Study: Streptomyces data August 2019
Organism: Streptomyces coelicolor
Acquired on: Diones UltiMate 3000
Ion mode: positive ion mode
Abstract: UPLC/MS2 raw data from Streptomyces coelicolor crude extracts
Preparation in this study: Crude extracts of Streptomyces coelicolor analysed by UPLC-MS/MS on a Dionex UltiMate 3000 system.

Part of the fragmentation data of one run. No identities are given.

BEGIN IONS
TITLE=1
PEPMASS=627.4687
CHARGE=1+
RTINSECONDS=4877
124.0420 3
291.0960 3
406.2488 5
440.2585 7
519.3953 6
528.3961 27
549.0701 4
595.4367 100
627.4680 26
END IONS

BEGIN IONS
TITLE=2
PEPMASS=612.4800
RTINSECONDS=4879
50.9168 2
58.0776 2
95.1265 2
115.0874 2
142.9320 2
391.2634 14
391.7632 15
392.2688 31
597.7546 2
612.4720 100
END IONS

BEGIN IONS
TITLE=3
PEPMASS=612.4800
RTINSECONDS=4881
66.9837 2
76.9922 2
115.0872 3
190.0408 2
391.2627 3
391.7633 10
392.2724 20
612.4712 100
END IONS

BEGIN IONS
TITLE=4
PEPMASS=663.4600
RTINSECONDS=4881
125.9767 5
308.3369 5
353.8294 5
371.9274 5
379.7988 7
392.7716 7
439.2033 41
465.9267 5
466.0009 5
495.2664 100
551.3324 38
603.2680 6
646.0834 5
END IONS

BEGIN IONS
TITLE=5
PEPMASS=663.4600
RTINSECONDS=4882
59.0669 5
68.0709 5
72.0115 4
204.8930 5
383.1411 8
423.2203 6
439.2055 35
495.2658 100
551.3318 29
END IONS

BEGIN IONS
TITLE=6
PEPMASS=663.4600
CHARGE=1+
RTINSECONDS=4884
50.9363 4
96.9126 4
96.9588 5
197.8494 5
260.7465 6
383.1408 7
392.7707 7
439.2052 41
495.2665 100
551.3265 24
653.2249 6
END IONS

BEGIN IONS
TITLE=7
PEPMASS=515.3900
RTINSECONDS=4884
192.9681 6
224.2011 100
485.3029 5
498.3538 9
515.3834 33
END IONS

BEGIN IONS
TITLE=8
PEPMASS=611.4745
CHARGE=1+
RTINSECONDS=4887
69.9580 2
72.9179 2
78.0818 2
82.9942 3
115.0872 12
164.8569 2
210.1750 2
311.2938 4
312.2992 13
611.4679 100
END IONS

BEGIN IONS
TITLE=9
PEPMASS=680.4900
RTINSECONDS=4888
229.2145 3
439.2023 20
495.2658 100
507.4200 3
551.3277 58
607.3884 26
663.4463 4
END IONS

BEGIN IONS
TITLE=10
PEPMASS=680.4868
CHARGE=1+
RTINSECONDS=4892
439.2041 21
495.2663 100
551.3287 58
607.3942 19
END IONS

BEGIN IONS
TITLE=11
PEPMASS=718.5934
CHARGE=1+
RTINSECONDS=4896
83.0609 3
179.9731 3
315.2447 15
412.3986 13
455.4004 85
577.5174 6
629.5782 100
671.0414 3
674.5925 7
END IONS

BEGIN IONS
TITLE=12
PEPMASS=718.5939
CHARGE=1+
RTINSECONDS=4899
59.0504 3
122.0826 4
144.1472 4
153.0026 3
315.2439 14
408.2292 4
455.3996 62
577.5172 6
629.5760 100
631.5856 5
674.5972 7
END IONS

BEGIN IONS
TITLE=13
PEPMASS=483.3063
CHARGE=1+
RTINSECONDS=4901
57.0710 24
248.2017 22
315.1150 13
371.1304 4
371.1769 100
403.3371 3
427.2402 75
465.3881 9
483.3063 18
END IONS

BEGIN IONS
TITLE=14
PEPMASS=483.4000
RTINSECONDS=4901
57.0710 16
236.2020 2
248.2002 19
286.8838 2
315.1149 10
343.2375 2
371.1765 67
427.2396 59
465.3843 11
483.3944 100
END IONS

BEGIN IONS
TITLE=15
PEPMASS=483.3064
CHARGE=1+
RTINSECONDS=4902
57.0710 24
212.0840 4
236.2009 7
244.0343 4
248.2007 34
315.1158 6
324.1170 4
331.8779 4
356.4316 4
371.1773 100
427.2400 94
465.3841 19
483.3035 26
END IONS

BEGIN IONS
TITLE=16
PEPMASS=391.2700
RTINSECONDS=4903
57.0709 12
71.0864 15
149.0235 100
167.0342 8
321.1835 11
347.2165 3
END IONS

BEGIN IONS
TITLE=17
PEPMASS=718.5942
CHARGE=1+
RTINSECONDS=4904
53.9278 6
96.0939 6
154.1490 7
455.3996 79
591.9687 8
629.5743 100
674.5969 12
END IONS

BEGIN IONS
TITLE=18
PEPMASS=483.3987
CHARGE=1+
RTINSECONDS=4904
53.0489 1
57.0709 4
59.0319 2
71.0940 1
121.9746 2
156.8950 2
201.1699 1
236.2004 3
248.2008 14
257.9585 2
315.1137 2
356.4385 2
371.1778 17
413.9482 2
427.2410 12
438.3719 3
465.3827 6
483.3943 100
END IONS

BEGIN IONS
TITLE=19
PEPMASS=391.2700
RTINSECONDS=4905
57.0710 12
71.0865 14
149.0234 100
167.0340 8
321.1834 5
END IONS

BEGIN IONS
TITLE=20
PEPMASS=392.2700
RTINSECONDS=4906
57.0710 10
58.0743 2
71.0865 12
72.0898 3
149.0235 68
150.0268 33
167.0341 6
168.0371 3
314.1740 3
321.6865 2
322.1918 5
384.7580 3
392.2689 100
END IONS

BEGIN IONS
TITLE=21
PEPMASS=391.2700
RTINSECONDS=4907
57.0709 11
71.0865 13
149.0235 100
167.0340 7
END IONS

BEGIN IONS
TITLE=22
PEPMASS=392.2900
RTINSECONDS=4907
57.0709 15
71.0865 16
149.0235 100
150.0268 53
167.0339 8
168.0378 5
314.1762 3
321.6866 5
322.1900 7
END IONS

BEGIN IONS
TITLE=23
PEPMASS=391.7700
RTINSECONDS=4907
57.0710 10
71.0865 14
149.0235 100
167.0340 8
END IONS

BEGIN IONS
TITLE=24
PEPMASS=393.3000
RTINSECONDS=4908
57.0709 4
71.0866 7
72.0896 2
149.0236 30
150.0267 29
151.0284 13
205.9304 2
281.1730 10
314.6772 3
315.1810 3
315.6861 3
321.6868 3
322.6933 13
323.1945 2
335.7013 2
378.2505 2
385.2547 2
393.2953 100
END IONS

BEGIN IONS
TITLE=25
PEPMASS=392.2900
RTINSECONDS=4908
57.0710 13
71.0865 15
72.0898 4
149.0235 100
150.0269 46
167.0342 9
168.0377 4
321.1830 3
321.6851 5
322.1908 9
END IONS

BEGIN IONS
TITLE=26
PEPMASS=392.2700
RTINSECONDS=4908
57.0710 7
58.0742 2
71.0865 8
72.0898 2
149.0235 52
150.0268 26
167.0340 5
168.0369 2
314.1751 3
321.6855 3
322.1912 6
392.2687 100
END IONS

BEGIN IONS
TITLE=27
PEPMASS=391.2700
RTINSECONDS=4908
57.0709 11
71.0865 13
149.0234 100
167.0340 7
END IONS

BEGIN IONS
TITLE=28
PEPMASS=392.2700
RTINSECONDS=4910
57.0710 3
71.0865 3
149.0235 22
150.0268 10
167.0341 2
314.1755 3
314.6788 1
315.1817 2
321.1842 2
321.6858 3
322.1908 8
322.6934 1
329.1966 1
335.1995 1
347.7204 1
356.2222 1
384.7580 1
392.2689 100
END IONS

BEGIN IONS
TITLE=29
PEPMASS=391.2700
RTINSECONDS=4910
57.0710 11
71.0865 14
149.0235 100
167.0339 8
321.1832 5
END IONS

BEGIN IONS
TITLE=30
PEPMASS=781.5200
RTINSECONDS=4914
56.0340 1
438.1310 1
532.3081 6
564.3345 10
749.4910 41
781.5165 100
END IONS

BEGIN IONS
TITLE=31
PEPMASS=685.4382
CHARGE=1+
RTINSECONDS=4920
432.2284 16
433.2361 100
450.2396 4
651.4286 16
652.4357 35
END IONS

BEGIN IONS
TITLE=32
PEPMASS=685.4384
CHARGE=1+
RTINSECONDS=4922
432.2310 4
433.2369 100
651.4263 17
652.4348 42
END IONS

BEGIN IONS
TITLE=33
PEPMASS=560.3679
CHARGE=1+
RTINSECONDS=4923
72.9505 4
119.0856 7
143.0852 7
145.1012 19
149.0962 100
161.0965 18
173.0964 20
174.1026 6
175.1122 6
181.1308 5
187.1122 26
189.1269 34
209.1330 7
213.1279 8
215.1436 22
216.1458 6
279.1774 5
END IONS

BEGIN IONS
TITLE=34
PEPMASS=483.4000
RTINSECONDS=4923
77.0665 2
79.0619 2
80.0508 2
89.0606 4
98.0730 2
114.8838 2
220.2064 2
236.2018 9
248.2011 49
339.3484 2
343.2374 3
438.3755 4
455.3979 3
465.3862 29
466.3667 7
483.3950 100
END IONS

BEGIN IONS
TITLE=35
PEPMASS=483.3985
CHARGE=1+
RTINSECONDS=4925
96.0954 2
200.0234 2
236.2016 8
248.2009 53
286.8553 2
356.4353 2
408.3145 3
433.7889 2
438.3749 3
465.3855 46
466.3688 9
483.3946 100
END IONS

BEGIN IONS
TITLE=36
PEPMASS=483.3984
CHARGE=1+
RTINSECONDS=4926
216.1751 3
236.2017 9
248.2009 51
343.2390 3
408.3153 9
438.3744 3
455.4016 7
465.3849 68
466.3690 6
483.3946 100
END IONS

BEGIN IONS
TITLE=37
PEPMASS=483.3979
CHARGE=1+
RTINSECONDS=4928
234.1848 3
236.2013 5
248.2009 76
408.3141 3
438.3723 3
455.3978 3
465.3843 48
466.3697 3
483.3950 100
END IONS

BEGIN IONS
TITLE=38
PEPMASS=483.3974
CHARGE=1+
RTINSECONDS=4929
236.2017 8
248.2009 100
465.3846 32
483.3947 95
END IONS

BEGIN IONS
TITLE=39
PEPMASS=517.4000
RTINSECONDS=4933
58.0662 5
83.0863 5
95.0864 5
164.1434 5
190.1233 5
198.2224 11
220.2063 43
224.2009 62
232.2064 5
248.2006 31
250.2170 13
276.1963 9
388.3585 6
417.4180 23
445.4161 100
471.3935 17
483.3945 4
499.3901 5
END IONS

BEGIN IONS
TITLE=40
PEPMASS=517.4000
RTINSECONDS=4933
58.0662 5
69.0709 4
190.1227 10
198.2218 11
220.2057 38
224.2008 52
232.2065 9
248.2012 31
250.1794 4
250.2163 13
266.2106 4
276.1982 10
294.2057 3
388.3575 5
417.4182 21
445.4160 100
471.3946 13
483.3871 4
END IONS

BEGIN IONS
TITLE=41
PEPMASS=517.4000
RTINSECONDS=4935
51.0062 5
133.1334 6
134.9827 6
220.2065 35
224.2008 65
248.2009 14
363.1199 7
388.3579 7
397.8698 9
417.4191 11
443.4010 7
445.4156 100
452.9369 6
471.3968 8
END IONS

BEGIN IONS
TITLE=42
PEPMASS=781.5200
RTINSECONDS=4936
73.0032 2
140.1336 3
230.0688 3
304.7861 3
564.3359 12
675.8959 3
676.0172 3
749.4916 53
781.5145 100
END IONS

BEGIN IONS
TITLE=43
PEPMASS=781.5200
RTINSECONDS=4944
59.0503 2
108.9610 2
344.8382 3
532.3046 4
564.3326 11
749.4893 47
781.5159 100
END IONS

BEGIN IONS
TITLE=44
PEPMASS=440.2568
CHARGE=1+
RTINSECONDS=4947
52.9572 4
135.0559 4
167.0816 100
196.2178 5
206.9707 4
292.1908 23
408.2285 98
422.2458 7
440.2547 18
END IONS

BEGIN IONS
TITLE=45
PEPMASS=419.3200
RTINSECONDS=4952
57.0710 54
71.0865 100
85.1020 56
149.0235 52
END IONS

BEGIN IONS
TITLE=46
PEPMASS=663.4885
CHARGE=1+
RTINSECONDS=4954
177.0660 46
224.2008 27
234.2216 33
262.2167 15
469.4158 100
495.3926 8
523.3890 11
END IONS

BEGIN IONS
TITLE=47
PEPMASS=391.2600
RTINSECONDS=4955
57.0711 5
71.0865 7
149.0235 41
167.0348 3
314.1757 2
321.1826 11
328.1892 2
334.1920 4
341.1973 1
347.2176 1
375.2496 1
383.7531 1
391.2616 100
END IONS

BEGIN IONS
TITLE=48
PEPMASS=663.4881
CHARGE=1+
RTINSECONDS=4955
177.0661 33
224.2014 22
234.2216 31
262.2170 11
469.4160 100
523.3907 7
END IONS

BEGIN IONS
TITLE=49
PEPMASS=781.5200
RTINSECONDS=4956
56.9073 2
59.0502 5
83.9214 2
194.8203 3
225.1038 2
532.3060 4
564.3318 14
619.4366 3
698.4661 3
749.4904 44
781.5168 100
END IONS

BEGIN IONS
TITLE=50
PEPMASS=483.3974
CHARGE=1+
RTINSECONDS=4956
63.0603 3
219.1749 10
222.2212 22
229.0141 3
248.2009 47
260.7666 3
262.1804 25
291.7077 3
315.2428 24
438.3782 3
465.3846 10
466.3684 4
483.3943 100
END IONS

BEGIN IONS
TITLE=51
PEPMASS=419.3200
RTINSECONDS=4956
57.0710 49
71.0865 100
85.1020 53
149.0235 77
END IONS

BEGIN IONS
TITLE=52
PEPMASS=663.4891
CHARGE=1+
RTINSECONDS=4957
177.0660 35
224.2009 22
234.2213 34
262.2166 15
469.4159 100
523.3857 7
END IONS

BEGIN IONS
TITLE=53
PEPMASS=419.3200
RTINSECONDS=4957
57.0710 45
71.0865 100
85.1020 64
149.0235 76
END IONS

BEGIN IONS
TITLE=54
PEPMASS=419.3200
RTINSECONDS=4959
57.0710 50
71.0865 100
85.1021 56
149.0235 82
END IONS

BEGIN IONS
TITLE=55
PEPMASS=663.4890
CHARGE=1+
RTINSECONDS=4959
119.0510 4
158.9899 4
177.0663 42
224.2012 32
234.2225 24
262.2181 15
328.9239 5
392.2685 6
419.2173 4
469.4160 100
485.2074 5
523.3937 7
END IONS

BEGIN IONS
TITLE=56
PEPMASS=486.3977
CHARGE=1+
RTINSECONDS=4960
90.9486 3
118.0845 3
224.2010 39
263.2007 5
278.2116 20
338.9492 3
354.0187 4
416.3896 16
444.3843 30
458.3988 20
468.3827 22
486.3947 100
END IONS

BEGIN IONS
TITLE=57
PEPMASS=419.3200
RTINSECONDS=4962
57.0710 49
71.0865 100
85.1020 60
149.0236 87
END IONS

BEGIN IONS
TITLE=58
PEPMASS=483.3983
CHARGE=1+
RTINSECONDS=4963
236.2012 3
248.2009 14
294.1023 2
410.3802 3
438.3736 49
465.3850 15
466.3706 11
483.3918 100
END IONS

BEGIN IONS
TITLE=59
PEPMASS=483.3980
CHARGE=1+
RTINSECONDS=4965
248.2016 11
302.0881 2
410.3801 3
438.3740 76
442.3010 4
465.3854 13
466.3729 2
483.3916 100
END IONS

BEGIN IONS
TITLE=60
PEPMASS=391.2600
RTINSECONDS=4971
57.0709 5
71.0863 5
149.0236 45
314.1770 2
321.1832 11
327.1818 2
391.2617 100
END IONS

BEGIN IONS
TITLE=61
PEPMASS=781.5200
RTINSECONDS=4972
59.0500 3
286.1319 3
532.3125 4
564.3350 12
749.4907 42
781.5159 100
END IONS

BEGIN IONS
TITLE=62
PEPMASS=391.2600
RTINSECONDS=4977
57.0708 6
71.0865 7
149.0235 48
167.0333 4
321.1819 11
321.6863 2
334.1893 1
347.2216 2
355.2169 4
375.2488 2
383.7502 2
391.2614 100
END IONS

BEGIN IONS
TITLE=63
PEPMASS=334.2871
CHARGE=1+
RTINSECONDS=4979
55.0554 5
57.0708 3
67.0552 5
69.0708 10
81.0706 17
83.0862 5
95.0862 20
97.1019 10
99.0812 5
109.1017 13
123.1173 4
124.0877 3
137.1330 3
193.1954 4
211.2063 3
252.2331 6
317.2580 3
334.2850 100
END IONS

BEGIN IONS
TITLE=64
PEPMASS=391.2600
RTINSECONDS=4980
57.0709 4
71.0864 4
149.0235 36
167.0340 2
314.1767 3
321.1836 10
327.1844 2
347.2161 1
355.2176 3
362.2245 1
368.7288 1
391.2618 100
END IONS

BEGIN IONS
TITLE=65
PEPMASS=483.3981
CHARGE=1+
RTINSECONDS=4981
59.9422 1
82.0175 1
236.2015 6
241.9500 1
248.2009 14
250.2150 1
343.2370 1
389.9232 1
408.0375 1
438.3709 6
455.3983 1
465.3839 13
466.3689 5
483.3945 100
END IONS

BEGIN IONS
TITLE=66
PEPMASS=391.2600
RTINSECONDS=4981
57.0709 4
71.0865 4
149.0236 32
167.0338 3
307.1752 1
321.1837 11
355.2175 1
362.2171 1
391.2617 100
END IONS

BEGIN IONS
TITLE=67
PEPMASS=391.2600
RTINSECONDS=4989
57.0709 2
71.0865 5
149.0235 51
167.0336 5
314.1767 2
321.1831 11
334.1912 2
383.7480 2
391.2615 100
END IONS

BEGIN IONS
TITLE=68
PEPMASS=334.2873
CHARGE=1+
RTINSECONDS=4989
69.0708 7
83.0867 6
97.1012 7
109.1014 11
123.1167 8
252.2328 22
293.2597 23
318.2066 6
334.2850 100
END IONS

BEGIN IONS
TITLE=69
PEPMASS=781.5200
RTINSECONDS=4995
55.0534 2
66.0141 2
170.0600 3
520.3156 3
532.3034 3
564.3299 10
749.4915 44
781.5161 100
END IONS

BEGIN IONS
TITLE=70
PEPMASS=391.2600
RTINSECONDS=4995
57.0708 8
71.0865 8
149.0234 59
167.0343 7
321.1828 13
334.1940 2
348.2066 2
355.2159 2
391.2617 100
END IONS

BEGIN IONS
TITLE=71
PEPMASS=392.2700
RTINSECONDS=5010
71.0865 1
75.0944 1
149.0233 10
150.0269 5
151.1374 1
314.1760 2
321.6856 2
322.1915 2
384.2520 2
392.2693 100
END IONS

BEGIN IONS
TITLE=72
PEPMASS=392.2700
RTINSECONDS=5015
149.0233 10
149.8053 1
150.0273 5
165.9969 1
315.1859 1
321.6875 1
322.1904 4
392.2691 100
END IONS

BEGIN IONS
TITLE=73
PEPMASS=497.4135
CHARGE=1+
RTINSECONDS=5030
108.0448 10
162.1282 4
176.1442 5
218.1904 12
246.1858 43
248.2029 3
325.2275 17
465.3843 100
END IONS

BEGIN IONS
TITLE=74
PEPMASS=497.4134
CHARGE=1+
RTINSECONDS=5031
108.0451 12
162.1278 5
218.1907 10
246.1853 55
248.1999 3
325.2270 21
465.3846 100
497.4119 12
END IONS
